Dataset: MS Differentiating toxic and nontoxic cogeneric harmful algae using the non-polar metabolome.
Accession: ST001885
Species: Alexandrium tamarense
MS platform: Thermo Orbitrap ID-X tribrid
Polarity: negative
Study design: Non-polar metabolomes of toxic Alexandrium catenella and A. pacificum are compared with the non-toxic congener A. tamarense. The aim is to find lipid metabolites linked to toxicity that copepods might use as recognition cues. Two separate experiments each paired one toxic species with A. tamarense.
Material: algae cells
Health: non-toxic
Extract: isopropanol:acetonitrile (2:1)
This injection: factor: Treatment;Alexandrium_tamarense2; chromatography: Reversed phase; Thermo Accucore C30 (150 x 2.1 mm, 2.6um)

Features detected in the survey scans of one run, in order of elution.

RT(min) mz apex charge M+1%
1.71 455.338 1.4e6 - -
1.71 365.248 4.5e5 1 38
1.71 470.321 3.4e5 - -
1.71 683.401 2.6e5 - -
1.71 556.357 2.3e5 - -
1.71 558.372 1.7e5 - -
1.72 886.551 9.9e5 1 72
1.72 1167.732 4.9e5 1 76
1.72 521.349 3.3e5 - -
1.72 674.352 3.0e5 - -
1.72 863.426 1.8e5 - -
1.72 441.253 1.8e5 - -
1.72 608.243 1.7e5 - -
1.73 457.318 1.1e6 1 27
1.73 513.344 8.0e5 1 39
1.73 479.339 4.8e5 1 33
1.73 328.257 4.8e5 - -
1.73 537.345 4.0e5 - -
1.73 723.488 3.7e5 - -
1.73 673.415 2.9e5 - -
1.73 614.399 2.6e5 - -
1.73 386.263 2.5e5 - -
1.73 707.437 2.0e5 - -
1.73 572.388 1.9e5 - -
1.74 525.345 7.4e5 - -
1.74 559.312 2.6e5 - -
1.75 737.503 5.4e5 1 36
1.75 681.477 4.8e5 1 39
1.75 774.452 3.7e5 1 45
1.75 455.211 3.5e5 - -
1.75 767.514 3.4e5 1 67
1.75 357.301 3.2e5 - -
1.75 793.530 3.0e5 1 62
1.75 685.417 3.0e5 - -
1.75 421.296 2.8e5 - -
1.75 781.530 2.8e5 - -
1.75 665.446 2.5e5 - -
1.75 749.503 2.4e5 - -
1.75 683.347 2.1e5 - -
1.75 768.428 1.9e5 - -
1.75 765.535 1.9e5 - -
1.75 765.498 1.9e5 - -
1.75 837.556 1.8e5 - -
1.75 735.487 1.6e5 - -
1.76 651.376 4.3e5 - -
1.76 393.172 2.6e5 - -
1.76 571.294 2.4e5 - -
1.76 849.556 2.4e5 - -
1.76 851.572 2.2e5 - -
1.76 779.514 2.2e5 - -
1.76 879.567 2.1e5 - -
1.76 863.572 2.1e5 - -
1.76 835.540 1.8e5 - -
1.76 777.535 1.7e5 - -
1.76 865.551 1.7e5 - -
1.77 385.259 8.7e5 - -
1.77 751.519 2.4e5 - -
1.77 666.386 2.3e5 - -
1.78 795.545 2.7e5 - -
1.78 807.545 2.7e5 1 76
1.78 577.301 2.5e5 - -
1.78 600.383 1.7e5 - -
1.79 168.836 1.1e6 - -
1.79 172.830 8.9e5 - -
1.79 250.145 7.6e5 1 20
1.79 174.829 4.7e5 - -
1.79 695.493 4.7e5 1 54
1.79 172.832 4.0e5 - -
1.79 707.378 2.6e5 - -
1.79 174.827 2.4e5 - -
1.79 200.859 1.9e5 - -
1.79 1053.511 1.9e5 - -
1.80 311.259 1.0e6 1 21
1.80 569.369 6.5e5 - -
1.80 520.350 5.0e5 - -
1.80 173.436 3.0e5 - -
1.80 637.395 2.7e5 - -
1.80 510.353 2.4e5 - -
1.80 611.356 2.3e5 - -
1.80 469.227 2.2e5 - -
1.80 523.350 1.9e5 - -
1.80 587.380 1.9e5 - -
1.80 693.477 1.9e5 - -
1.80 809.525 1.8e5 - -
1.81 443.302 8.0e5 - -
1.81 581.369 4.7e5 - -
1.81 353.215 3.5e5 - -
1.81 392.248 2.8e5 - -
1.81 653.301 2.0e5 - -
1.81 529.285 1.8e5 - -
1.81 424.315 4.1e5 - -
1.81 380.289 3.0e5 - -
1.81 723.433 2.0e5 - -
1.81 692.352 2.0e5 - -
1.81 569.278 1.6e5 - -
1.83 443.338 8.5e5 1 42
1.83 371.316 7.3e5 1 34
1.83 608.380 2.8e5 - -
1.83 444.305 2.3e5 - -
1.83 741.443 2.3e5 - -
